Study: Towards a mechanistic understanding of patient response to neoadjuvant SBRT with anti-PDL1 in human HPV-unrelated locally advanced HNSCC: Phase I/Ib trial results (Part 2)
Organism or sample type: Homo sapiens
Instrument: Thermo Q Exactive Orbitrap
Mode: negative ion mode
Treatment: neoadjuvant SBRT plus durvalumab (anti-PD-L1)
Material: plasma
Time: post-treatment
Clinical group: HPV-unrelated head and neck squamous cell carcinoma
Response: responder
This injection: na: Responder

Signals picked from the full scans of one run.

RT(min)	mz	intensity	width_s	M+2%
0.66	215.032	1.2e7	1	32
0.66	145.061	4.0e6	2	-
0.66	269.088	1.9e6	1	-
0.66	124.006	1.7e6	2	-
0.66	258.982	1.0e6	1	-
0.66	320.935	1.0e6	2	-
0.66	260.980	1.0e6	1	-
0.66	306.919	9.3e5	2	-
0.66	213.049	7.7e5	2	-
0.66	334.950	6.7e5	2	-
0.66	118.050	5.8e5	2	-
0.66	295.005	5.0e5	3	-
0.66	402.938	4.5e5	2	-
0.66	348.976	4.3e5	2	-
0.66	388.922	4.0e5	2	-
0.66	240.928	4.0e5	2	-
0.66	292.987	3.8e5	1	-
0.66	254.926	3.7e5	2	-
0.66	416.953	3.6e5	1	-
0.66	348.966	3.6e5	2	-
0.66	98.023	3.5e5	4	-
0.66	374.906	3.5e5	2	-
0.66	370.958	3.4e5	2	-
0.66	186.038	3.0e5	1	-
0.66	322.932	3.0e5	2	-
0.66	74.023	2.9e5	3	-
0.66	307.002	2.9e5	1	-
0.66	254.944	2.9e5	1	-
0.66	336.947	2.9e5	1	-
0.66	308.916	2.9e5	2	-
0.66	470.925	2.8e5	1	-
0.66	484.941	2.8e5	1	-
0.66	442.894	2.5e5	1	-
0.66	131.045	2.1e5	2	-
0.66	362.992	2.1e5	3	-
0.66	104.034	2.0e5	2	-
0.66	112.984	2.3e7	2	-
0.66	179.055	1.3e7	2	-
0.66	141.016	9.4e6	2	-
0.66	167.020	8.1e6	1	-
